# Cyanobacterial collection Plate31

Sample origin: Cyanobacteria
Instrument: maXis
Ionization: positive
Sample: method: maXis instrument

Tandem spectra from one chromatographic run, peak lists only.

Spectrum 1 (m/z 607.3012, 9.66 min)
172.1257 (5), 193.1582 (5), 251.1415 (6), 256.2705 (5), 309.2494 (5), 348.3181 (5), 351.1877 (7), 405.8445 (5), 425.2232 (6), 447.2201 (5), 459.2057 (7), 460.2301 (21), 460.5234 (5), 461.2235 (8), 469.3722 (6), 475.0723 (5), 475.3760 (5), 487.2526 (5), 492.2483 (8), 505.2307 (7), 506.2297 (6), 517.2164 (5), 519.2276 (7), 531.4391 (5), 547.2714 (36), 548.2866 (14), 563.2324 (6), 571.3856 (5), 576.2689 (5), 576.9058 (7), 578.2493 (9), 579.2930 (8), 581.2661 (5), 604.4183 (9), 605.4174 (25), 607.2930 (100)

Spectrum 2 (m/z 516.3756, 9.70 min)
107.0873 (41), 108.0472 (40), 116.0514 (51), 128.0710 (44), 137.1011 (33), 182.0811 (57), 224.1420 (33), 226.9576 (33), 238.1468 (49), 253.1664 (35), 255.1445 (38), 266.1650 (34), 267.1692 (33), 270.1671 (34), 287.7525 (39), 299.7072 (39), 310.2028 (34), 311.1991 (38), 316.2285 (42), 336.2459 (48), 351.2631 (34), 353.2129 (37), 373.2497 (36), 377.0775 (34), 378.2417 (34), 388.6508 (35), 391.7112 (38), 403.9792 (35), 404.2400 (100), 429.2968 (37), 436.2981 (35), 437.5170 (47), 482.8218 (44), 496.9659 (35), 497.1922 (36), 513.3594 (65)

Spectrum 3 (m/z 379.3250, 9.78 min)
77.8780 (40), 86.0430 (36), 123.1188 (27), 128.9477 (43), 133.1006 (27), 157.1066 (45), 175.1512 (27), 189.0169 (27), 211.1555 (44), 227.1510 (34), 243.9324 (31), 252.1380 (30), 299.1507 (29), 309.2130 (42), 339.2685 (43), 340.4058 (28), 341.2288 (37), 376.2659 (24), 377.1771 (32), 377.2272 (44), 377.3019 (100), 377.8174 (28)

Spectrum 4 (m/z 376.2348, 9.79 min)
116.0614 (22), 120.0836 (20), 131.0786 (24), 132.0877 (17), 134.0944 (21), 138.9238 (23), 145.0994 (30), 150.8245 (21), 152.0589 (19), 157.1016 (24), 159.1187 (18), 161.0121 (20), 180.0820 (17), 190.0115 (26), 190.2310 (19), 215.1040 (20), 221.8224 (18), 226.9441 (19), 227.1780 (21), 267.1219 (19), 268.2713 (19), 276.2311 (21), 288.9131 (18), 298.1636 (27), 306.9076 (26), 311.2953 (22), 330.2274 (19), 333.2796 (37), 342.2301 (25), 363.8864 (22), 371.8625 (17), 374.2114 (27), 374.2508 (100), 374.3307 (17)

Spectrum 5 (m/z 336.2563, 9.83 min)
95.0844 (22), 97.0977 (22), 113.8618 (20), 121.1048 (29), 128.8963 (22), 130.1262 (23), 164.0601 (24), 183.9357 (25), 187.1127 (27), 196.1041 (27), 197.1143 (23), 198.7803 (21), 235.1550 (28), 256.2658 (100), 257.2641 (33), 277.3448 (22), 287.7957 (24), 288.9144 (19), 298.3115 (22), 318.2433 (37), 327.7308 (20), 334.2970 (59)

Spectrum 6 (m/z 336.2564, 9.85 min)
95.0883 (53), 114.0935 (55), 130.1172 (53), 130.1603 (58), 172.1779 (39), 193.1444 (47), 196.8741 (40), 208.9643 (70), 226.1783 (44), 235.1338 (49), 240.2302 (41), 256.2629 (98), 257.2624 (53), 258.2913 (49), 264.1681 (38), 267.7806 (39), 296.9498 (42), 304.9770 (56), 318.2302 (30), 324.8227 (46), 334.1756 (69), 334.3181 (100)

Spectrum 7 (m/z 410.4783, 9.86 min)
77.9802 (12), 95.0805 (13), 101.0036 (11), 119.0874 (12), 141.0534 (15), 149.1289 (13), 159.1143 (13), 165.0763 (11), 165.0968 (15), 186.2182 (15), 195.1216 (14), 203.2414 (13), 211.2461 (11), 213.2497 (11), 221.1334 (15), 223.1148 (11), 233.0510 (12), 251.1889 (11), 271.9754 (11), 279.1543 (11), 296.3259 (14), 300.1585 (16), 301.1364 (11), 323.2070 (12), 330.1638 (14), 330.2615 (14), 336.2460 (11), 337.2861 (14), 341.2305 (12), 357.1543 (14), 369.9305 (11), 371.1526 (12), 390.8031 (14), 391.3235 (11), 392.3272 (12), 410.4724 (100)

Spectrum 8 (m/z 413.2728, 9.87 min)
105.0660 (7), 110.1025 (7), 130.1602 (11), 133.1011 (6), 134.1064 (6), 141.1500 (7), 142.0684 (6), 147.1159 (6), 148.1145 (6), 158.8859 (7), 173.1166 (6), 184.0139 (6), 186.2289 (7), 188.1458 (7), 195.1158 (6), 199.1480 (7), 213.1652 (7), 214.2533 (6), 229.2022 (6), 249.1897 (6), 250.1709 (6), 269.1075 (6), 273.2599 (6), 312.3227 (7), 336.2435 (8), 340.3007 (8), 355.2566 (6), 360.9629 (6), 364.8832 (7), 371.1510 (9), 372.1574 (7), 397.7182 (6), 410.4726 (27), 411.1418 (6), 411.3434 (100), 411.4720 (11)

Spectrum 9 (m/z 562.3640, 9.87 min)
117.0674 (27), 122.0726 (23), 131.0859 (20), 150.0562 (21), 151.0770 (25), 151.1283 (25), 165.1683 (20), 184.8914 (24), 210.0954 (27), 213.0984 (28), 221.1569 (21), 226.9527 (26), 243.0697 (22), 269.1434 (21), 270.1040 (24), 283.1451 (25), 312.1961 (31), 336.2368 (21), 338.9656 (27), 356.9095 (24), 359.2558 (26), 359.7086 (27), 392.2165 (27), 397.2085 (28), 400.1988 (21), 412.3169 (25), 426.4756 (20), 430.9117 (21), 451.2554 (21), 477.1739 (27), 486.0751 (21), 489.4508 (23), 492.1933 (22), 504.2271 (32), 560.3047 (29), 560.3886 (100)

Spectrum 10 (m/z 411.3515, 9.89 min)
76.1110 (3), 85.9953 (5), 111.0863 (4), 119.0917 (4), 123.1215 (4), 125.1304 (4), 130.1602 (3), 143.0194 (4), 146.1158 (3), 157.0998 (6), 165.1683 (4), 187.1617 (4), 189.0232 (4), 193.1747 (3), 238.7301 (3), 251.1414 (4), 252.8727 (3), 255.2138 (3), 286.0191 (4), 286.9151 (4), 294.0207 (4), 309.0988 (3), 317.6776 (4), 322.2236 (3), 331.1624 (3), 338.3943 (5), 345.2646 (4), 359.2521 (5), 371.1562 (10), 372.1774 (3), 391.1767 (4), 391.3634 (3), 409.2311 (3), 409.3115 (4), 409.3641 (4), 411.3464 (100)

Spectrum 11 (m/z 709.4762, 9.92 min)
130.0941 (48), 145.1093 (50), 147.0819 (46), 158.9624 (60), 172.1201 (47), 175.0937 (55), 223.1499 (89), 226.9596 (41), 249.1453 (84), 272.1750 (51), 299.1549 (46), 313.0683 (49), 313.0965 (51), 318.2348 (72), 319.2433 (68), 320.2433 (41), 326.3625 (45), 337.2853 (41), 340.4176 (44), 358.2600 (60), 366.2144 (65), 391.4752 (48), 399.2162 (45), 413.2584 (53), 419.3331 (47), 427.0876 (44), 443.3248 (43), 459.2634 (41), 513.2761 (42), 518.2433 (52), 553.0845 (45), 609.5801 (42), 644.4866 (42), 645.5127 (51), 650.8532 (42), 706.4702 (100)

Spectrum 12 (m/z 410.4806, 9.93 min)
61.0713 (47), 119.0850 (47), 119.9553 (57), 130.1554 (74), 137.0958 (65), 149.1329 (67), 153.1041 (57), 167.9884 (46), 170.9939 (49), 210.2286 (43), 226.0939 (56), 233.0504 (46), 242.8556 (60), 299.2547 (49), 301.1399 (46), 302.1502 (58), 302.2505 (49), 317.8474 (56), 323.2885 (53), 342.8970 (48), 344.8937 (67), 351.2802 (49), 356.2357 (42), 361.1287 (62), 362.4271 (43), 371.1679 (100), 383.9669 (47), 396.7299 (59), 397.4557 (62), 408.3864 (48)

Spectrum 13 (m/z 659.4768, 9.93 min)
107.0869 (13), 108.0819 (14), 127.0297 (14), 128.8644 (15), 158.9659 (12), 173.1294 (13), 210.1882 (12), 216.1407 (100), 217.1474 (22), 218.1359 (19), 252.8755 (18), 255.2113 (14), 263.1577 (32), 265.8749 (15), 285.1475 (13), 296.2601 (15), 350.2275 (19), 359.2794 (12), 446.3218 (14), 449.2821 (33), 453.2990 (15), 475.2997 (44), 481.3116 (12), 490.2032 (13), 491.2657 (17), 495.2527 (13), 554.3818 (13), 583.0079 (13), 611.0797 (14), 643.4843 (17), 645.4976 (16), 648.8492 (13), 654.7534 (17), 656.4323 (19), 656.4775 (22), 657.4138 (15)

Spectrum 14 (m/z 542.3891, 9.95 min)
129.0658 (9), 135.0021 (8), 139.1567 (9), 148.9368 (8), 165.1315 (8), 166.1333 (8), 178.2259 (9), 182.0751 (10), 188.1431 (9), 203.0341 (8), 215.1077 (9), 218.0924 (10), 219.1362 (9), 226.9616 (10), 240.0695 (9), 252.8706 (8), 264.1549 (10), 271.1277 (14), 284.1305 (9), 290.0418 (9), 296.2661 (9), 299.2104 (9), 300.2302 (9), 310.3631 (9), 312.2136 (8), 313.1849 (8), 318.2403 (10), 344.2169 (10), 358.2591 (14), 400.0872 (9), 482.3700 (10), 539.3315 (24), 540.3331 (19), 540.3510 (21), 540.3977 (100), 542.3828 (23)

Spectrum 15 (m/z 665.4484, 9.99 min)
62.9854 (4), 119.0876 (3), 226.9524 (3), 244.1563 (4), 277.1433 (3), 283.2493 (3), 299.2078 (4), 309.2045 (3), 328.1748 (3), 330.2398 (3), 336.2422 (4), 337.1953 (3), 346.7790 (3), 350.2299 (4), 414.2763 (3), 430.2704 (3), 449.2977 (6), 451.3178 (3), 456.3186 (3), 482.9485 (4), 483.9375 (3), 493.3256 (4), 494.2651 (3), 517.3397 (5), 524.3480 (3), 531.6375 (4), 538.3491 (3), 562.9643 (4), 642.1875 (3), 647.4217 (3), 651.4807 (4), 661.4546 (4), 662.1509 (6), 662.5104 (5), 663.4333 (4), 665.4406 (100)

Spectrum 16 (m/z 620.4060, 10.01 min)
190.8225 (3), 202.1675 (3), 209.9118 (3), 211.1003 (6), 216.1444 (7), 216.9215 (4), 276.2358 (4), 293.1325 (4), 294.9673 (3), 298.1444 (4), 354.2828 (3), 401.1911 (4), 403.2427 (4), 404.1944 (3), 405.2631 (100), 406.2635 (33), 414.2188 (3), 431.2789 (70), 432.2812 (24), 433.2773 (4), 508.2645 (4), 511.7274 (4), 541.4419 (3), 560.3851 (5), 576.3967 (3), 594.3034 (3), 617.4277 (3)

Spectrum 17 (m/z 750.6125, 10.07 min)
301.1411 (10), 388.2854 (14), 413.2672 (100), 414.2705 (20), 415.2735 (5)

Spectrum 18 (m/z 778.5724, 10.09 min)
158.9677 (3), 164.0754 (3), 207.1327 (3), 301.1410 (4), 328.9606 (3), 371.1664 (3), 388.2825 (100), 389.2820 (34), 390.2878 (12), 391.2783 (3), 413.2666 (23), 414.2671 (13), 415.2547 (3)

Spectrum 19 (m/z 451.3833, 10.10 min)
91.0830 (8), 138.1280 (7), 171.0594 (9), 257.1123 (7), 259.0258 (6), 272.0639 (8), 282.2806 (19), 301.1294 (11), 339.2443 (7), 342.2310 (7), 345.1754 (10), 353.3168 (6), 374.3147 (7), 379.1859 (11), 381.2737 (7), 385.1736 (8), 412.3656 (8), 413.2666 (100), 413.9352 (10), 414.1827 (7), 414.2464 (8), 414.2744 (13), 414.4309 (8), 422.7357 (7), 449.2654 (19)

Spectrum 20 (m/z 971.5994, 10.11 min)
226.9493 (57), 229.1629 (19), 260.1710 (21), 261.1744 (14), 301.2045 (14), 350.2742 (16), 369.2026 (15), 372.2264 (14), 386.2285 (16), 413.2593 (16), 443.2372 (26), 459.2363 (14), 474.2587 (17), 475.2236 (15), 482.1906 (16), 495.5588 (15), 514.3683 (24), 579.3716 (16), 585.3896 (14), 637.3447 (23), 677.4014 (43), 695.3661 (14), 703.4212 (21), 729.4734 (17), 734.4239 (18), 752.3688 (15), 854.5076 (16), 896.5363 (14), 916.5861 (14), 925.5980 (21), 938.5916 (100), 939.5895 (60), 940.5938 (56), 953.5471 (14), 954.5643 (17), 968.6560 (18)

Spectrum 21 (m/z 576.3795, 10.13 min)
145.1048 (5), 147.0773 (5), 160.0822 (5), 166.0878 (5), 176.1516 (5), 181.0856 (5), 185.1143 (5), 187.1017 (5), 207.1022 (5), 209.9809 (5), 212.1117 (5), 216.1414 (20), 225.1168 (6), 225.2601 (6), 246.7421 (5), 249.1084 (5), 272.1622 (5), 293.0970 (5), 301.3763 (5), 313.0547 (5), 336.2121 (6), 342.1830 (7), 347.2452 (6), 361.2352 (100), 362.2397 (13), 363.2415 (10), 376.6824 (5), 387.2491 (72), 388.2537 (25), 475.3193 (6), 505.3808 (5), 516.3294 (5), 521.4705 (5), 529.5869 (6), 573.3546 (6), 573.3939 (7)

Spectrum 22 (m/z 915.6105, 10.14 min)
98.0669 (3), 188.0858 (3), 203.0996 (5), 203.1278 (3), 235.0848 (4), 243.9272 (4), 245.0412 (3), 250.1677 (3), 259.0130 (3), 259.1695 (100), 260.1704 (16), 261.1762 (5), 284.3487 (4), 307.0134 (4), 313.8722 (4), 350.2595 (3), 403.9861 (4), 431.3516 (3), 482.1909 (3), 522.5952 (29), 523.5970 (9), 524.6007 (7), 526.3735 (3), 527.3762 (3), 560.7928 (3), 568.3636 (3), 601.4662 (3), 641.3690 (3), 778.5978 (4), 803.4704 (4), 817.9904 (4), 841.5236 (5), 848.5640 (3), 859.5250 (5)

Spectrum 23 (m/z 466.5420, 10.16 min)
125.1348 (100), 155.0707 (67), 157.0922 (82), 159.1217 (95), 165.1196 (81), 166.0697 (77), 181.0480 (93), 195.1741 (65), 226.9416 (77), 236.2303 (63), 270.2349 (70), 270.3265 (96), 271.9258 (77), 314.2067 (89), 314.9519 (67), 329.2419 (79), 330.8617 (72), 332.9029 (79), 352.8004 (63), 353.2491 (61), 407.2003 (65), 408.6715 (89), 426.2781 (70), 427.2896 (79), 427.8369 (86), 428.2816 (61), 429.2913 (63), 437.1743 (70), 450.5072 (79), 463.4018 (70), 464.2161 (63), 464.3430 (72), 464.5217 (54)

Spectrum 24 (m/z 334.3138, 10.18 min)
119.0807 (71), 127.0455 (71), 135.1176 (69), 139.1730 (82), 198.9765 (67), 199.1253 (73), 222.1522 (75), 246.2262 (78), 272.9801 (73), 278.1604 (95), 281.9405 (69), 295.0453 (65), 295.8938 (91), 310.7732 (100), 318.2361 (64), 321.3289 (64), 325.8415 (98), 332.2204 (69)

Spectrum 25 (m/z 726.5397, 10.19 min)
115.8602 (5), 132.9931 (4), 157.0896 (4), 171.0018 (7), 179.1276 (4), 211.0898 (4), 226.9597 (4), 242.9239 (4), 297.2590 (4), 301.1380 (5), 302.1330 (4), 318.2427 (7), 334.2367 (4), 335.3146 (4), 336.2516 (100), 337.2572 (19), 338.3389 (4), 354.3495 (4), 359.2667 (4), 365.2820 (4), 388.2781 (11), 391.8102 (4), 396.3694 (4), 410.2499 (4), 413.2623 (21), 414.2660 (4), 415.2759 (4), 418.3394 (5), 468.2897 (4), 565.8889 (4), 576.3763 (4), 610.3127 (4), 652.8453 (4), 722.5155 (5), 723.4365 (5), 724.6564 (4)

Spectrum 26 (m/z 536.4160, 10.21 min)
100.1353 (44), 121.0982 (40), 122.0681 (33), 133.0988 (44), 151.1112 (38), 152.0717 (35), 191.1469 (40), 199.1542 (33), 207.1099 (38), 217.1587 (54), 256.1652 (37), 257.1217 (39), 264.8443 (42), 282.3051 (36), 283.2791 (38), 286.2109 (34), 301.2380 (38), 308.2455 (35), 310.2141 (37), 323.0313 (39), 353.2222 (37), 407.2567 (37), 415.7630 (42), 440.4846 (34), 463.3173 (44), 466.2338 (36), 491.1385 (44), 495.2988 (100), 496.2970 (44), 515.3348 (48), 529.7425 (42), 533.3550 (64), 533.4014 (52), 533.8354 (37), 534.3329 (50), 534.4081 (49)

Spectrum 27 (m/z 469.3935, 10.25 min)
79.0791 (6), 145.0979 (7), 159.0443 (7), 172.1160 (15), 175.1128 (6), 186.8817 (8), 189.1111 (6), 191.1418 (7), 193.2276 (8), 207.1387 (6), 211.0728 (9), 211.1133 (6), 214.2559 (7), 219.1287 (7), 243.2816 (8), 249.0897 (8), 265.9765 (7), 281.1032 (7), 284.0204 (7), 298.1001 (6), 302.9302 (8), 333.2415 (8), 370.2142 (8), 400.0961 (6), 404.8353 (6), 425.2484 (7), 426.6696 (7), 427.2763 (7), 429.3088 (8), 466.3208 (8), 466.5377 (45), 466.8109 (7), 467.3272 (8), 467.3983 (7), 467.5378 (35), 469.3866 (100)

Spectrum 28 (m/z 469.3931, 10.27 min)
116.0565 (15), 117.0675 (20), 135.9682 (18), 153.1980 (23), 160.0672 (20), 172.1204 (22), 211.0697 (19), 213.9390 (29), 219.1431 (24), 237.8976 (21), 242.2721 (18), 248.0946 (18), 250.2718 (18), 253.8739 (19), 281.8976 (19), 305.1403 (30), 310.2266 (22), 315.0900 (24), 319.2973 (19), 322.2130 (21), 335.8584 (20), 339.1747 (29), 349.2175 (25), 353.0887 (21), 361.2054 (23), 369.7919 (15), 394.1465 (24), 403.2746 (19), 411.4770 (34), 429.2711 (26), 445.2807 (19), 466.5343 (100), 466.7985 (20), 467.3700 (14), 467.5362 (79)

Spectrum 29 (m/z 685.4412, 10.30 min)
123.0417 (5), 135.0776 (6), 160.0471 (9), 178.1304 (10), 192.1182 (7), 221.9479 (6), 226.9500 (7), 228.8710 (5), 232.1252 (5), 234.1509 (5), 235.1679 (7), 250.1377 (6), 269.1664 (6), 313.1842 (9), 317.2133 (5), 329.2043 (7), 329.2435 (6), 339.1911 (6), 356.1927 (10), 357.2018 (34), 358.2039 (11), 371.2217 (5), 399.2127 (67), 400.2175 (14), 401.2189 (6), 417.1077 (5), 417.2253 (44), 417.4085 (5), 418.2307 (20), 459.2349 (40), 460.2382 (10), 625.4016 (11), 626.4043 (11), 627.4023 (7), 683.4269 (5), 685.4324 (100)

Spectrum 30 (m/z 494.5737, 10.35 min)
107.9664 (4), 149.1338 (4), 158.9639 (3), 163.0322 (3), 175.1101 (3), 203.1423 (4), 208.0620 (4), 210.0274 (3), 228.2694 (4), 242.2891 (5), 243.0921 (3), 254.9185 (3), 263.1407 (3), 271.3130 (4), 285.8243 (4), 288.9211 (5), 293.0463 (3), 296.2647 (4), 310.8372 (3), 314.6771 (4), 346.4081 (4), 364.9332 (3), 387.2826 (6), 389.2980 (3), 414.2624 (4), 434.4289 (3), 434.5243 (3), 436.6968 (3), 451.2942 (3), 454.2204 (3), 460.3928 (3), 471.3323 (4), 474.3932 (4), 475.3808 (3), 492.5496 (6), 494.5670 (100)

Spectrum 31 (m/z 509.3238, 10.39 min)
99.0863 (23), 107.0909 (24), 142.0851 (29), 144.0729 (21), 172.1224 (29), 189.0171 (25), 226.9383 (28), 229.8890 (22), 233.1588 (24), 256.2630 (65), 256.3066 (26), 266.2414 (21), 279.2330 (21), 289.1469 (22), 293.0211 (36), 301.1483 (21), 306.1517 (22), 313.0291 (31), 336.7477 (28), 346.2844 (19), 371.1607 (20), 372.1679 (23), 413.2740 (100), 414.2699 (19), 435.2736 (21), 441.2356 (24), 449.9571 (22), 451.3429 (21), 470.3734 (20), 479.1047 (19), 486.7628 (23), 492.3817 (19), 495.0970 (27), 499.3885 (24), 506.4062 (27), 507.3627 (35)

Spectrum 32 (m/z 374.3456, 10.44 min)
94.0700 (71), 105.0740 (82), 107.0849 (65), 115.0583 (58), 117.0676 (68), 119.0829 (77), 120.0753 (66), 131.0851 (82), 133.0998 (82), 139.0585 (63), 140.0501 (56), 147.1206 (74), 152.0618 (76), 153.0598 (58), 162.0953 (73), 166.0825 (69), 178.0770 (85), 181.0988 (63), 205.8997 (79), 206.9119 (60), 219.1310 (60), 226.9480 (77), 238.7667 (66), 256.1108 (73), 300.1886 (60), 310.8223 (60), 321.2058 (100), 329.3681 (63), 333.2769 (76), 340.2122 (68), 342.2169 (56), 351.7021 (76), 355.9473 (74), 358.3883 (69), 372.3145 (61)

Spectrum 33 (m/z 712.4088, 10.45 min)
58.0760 (14), 107.0840 (15), 133.1033 (9), 149.0435 (11), 173.1164 (9), 190.1242 (20), 206.1386 (10), 218.1156 (58), 219.1146 (14), 223.7956 (12), 232.1309 (10), 250.1435 (100), 251.1465 (13), 268.1521 (12), 329.1839 (9), 374.3288 (32), 401.2462 (10), 405.8519 (10), 412.1630 (14), 413.1852 (9), 414.1755 (14), 432.2238 (10), 434.1689 (32), 442.8707 (16), 546.2399 (10), 548.3350 (10), 568.4153 (10), 587.0276 (10), 590.6158 (9), 645.5011 (11), 660.3522 (9), 661.6263 (10), 685.4276 (16), 686.4127 (15), 709.6141 (11), 710.4762 (11)

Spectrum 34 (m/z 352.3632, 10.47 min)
107.0847 (85), 114.0913 (100), 130.1598 (87), 139.9816 (98), 157.1343 (69), 168.1740 (75), 170.1646 (85), 170.1957 (64), 171.1525 (67), 184.0215 (67), 184.1740 (70), 185.9732 (59), 199.9656 (69), 204.8327 (66), 210.0899 (57), 212.1953 (57), 214.2178 (62), 217.1553 (74), 226.2181 (82), 262.8588 (72), 273.2494 (82), 273.9518 (74), 284.2976 (69), 290.3428 (70), 330.7886 (95), 350.2645 (62), 350.3852 (57)

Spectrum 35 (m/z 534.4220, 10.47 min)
158.9708 (5), 236.9217 (3), 239.1610 (7), 318.2391 (100), 319.2441 (21), 320.2470 (5), 336.2535 (6), 446.3592 (83), 447.3628 (29), 448.3593 (5), 532.3427 (7), 532.3874 (5)

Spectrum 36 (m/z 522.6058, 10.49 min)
156.0980 (22), 164.0340 (19), 180.0954 (24), 188.1206 (25), 205.9107 (20), 224.2062 (26), 226.9482 (21), 230.1334 (22), 231.0158 (20), 237.7371 (23), 247.0821 (21), 253.1061 (24), 265.1902 (19), 268.3008 (22), 270.3143 (100), 271.3297 (51), 299.3093 (23), 302.3400 (20), 316.2274 (21), 320.8555 (22), 337.0399 (28), 338.8362 (21), 344.2245 (30), 363.8942 (23), 391.3368 (21), 426.7907 (20), 443.2570 (21), 454.5363 (23), 455.3471 (20), 462.5526 (22), 477.2201 (20), 478.1771 (22), 483.3350 (29), 519.3213 (23), 519.8248 (21), 520.5682 (48)

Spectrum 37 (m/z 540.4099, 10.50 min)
171.1238 (8), 226.9562 (12), 232.1152 (7), 240.1798 (8), 246.1351 (9), 260.0845 (8), 265.9653 (9), 271.0691 (8), 279.2695 (10), 299.8708 (8), 318.2267 (10), 319.2402 (14), 320.2438 (18), 320.6667 (10), 321.2489 (17), 338.2430 (8), 340.0279 (8), 355.1134 (7), 364.3614 (8), 383.2451 (10), 394.2279 (9), 407.0908 (8), 447.3623 (15), 448.3532 (18), 449.2986 (13), 451.1144 (8), 466.2211 (8), 470.1770 (8), 502.4878 (7), 508.6101 (8), 535.4112 (15), 536.4180 (13), 537.4213 (100), 537.6092 (9), 538.3306 (7), 538.4159 (24)

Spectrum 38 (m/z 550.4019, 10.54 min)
74.8865 (22), 109.0980 (23), 119.0838 (31), 133.1054 (23), 169.0967 (26), 174.1442 (23), 183.1213 (25), 192.0911 (21), 221.1268 (34), 253.1855 (22), 265.1613 (22), 268.2914 (24), 269.2245 (30), 270.2803 (25), 303.1506 (29), 305.1812 (26), 332.8261 (22), 334.2296 (100), 335.2316 (34), 335.2596 (48), 336.2393 (29), 354.1319 (23), 390.0430 (26), 412.1544 (24), 413.3553 (21), 424.0041 (24), 425.7352 (21), 438.9105 (23), 444.3937 (22), 459.2119 (22), 468.9528 (21), 487.3825 (22), 530.4517 (21), 537.6357 (22), 548.3246 (24), 548.5348 (35)

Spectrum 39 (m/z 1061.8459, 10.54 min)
160.0693 (6), 240.1677 (5), 278.2364 (6), 321.3481 (6), 322.1156 (5), 329.2485 (4), 329.8989 (6), 334.2328 (7), 345.2151 (7), 362.9196 (5), 419.2595 (5), 425.9857 (5), 430.9374 (5), 450.3628 (6), 483.3924 (5), 488.3056 (4), 488.5079 (5), 522.5695 (4), 532.3235 (5), 533.9410 (4), 534.4117 (100), 535.4112 (39), 536.0494 (5), 536.4087 (8), 546.4020 (4), 550.0927 (7), 550.3868 (62), 551.1575 (4), 551.1949 (6), 551.3960 (25), 552.3862 (12), 553.3896 (5), 625.3105 (6), 647.4048 (4), 745.3502 (5), 1020.4971 (4)

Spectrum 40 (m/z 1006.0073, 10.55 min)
143.0809 (8), 155.8695 (11), 158.9643 (16), 197.1808 (7), 218.9304 (9), 219.1366 (9), 226.9468 (14), 228.9637 (7), 242.9175 (9), 254.8826 (8), 254.9938 (9), 258.0283 (9), 285.2403 (8), 296.2559 (23), 298.2707 (7), 305.1082 (8), 306.9000 (9), 329.2341 (8), 362.9274 (7), 397.2214 (8), 456.8395 (7), 492.5533 (12), 494.5634 (100), 495.5661 (29), 517.4233 (9), 522.5999 (10), 534.4115 (37), 535.1466 (7), 535.4291 (38), 566.3051 (7), 588.4793 (9), 620.5419 (8), 709.4913 (8), 712.3674 (9), 713.2335 (8), 795.4967 (8)
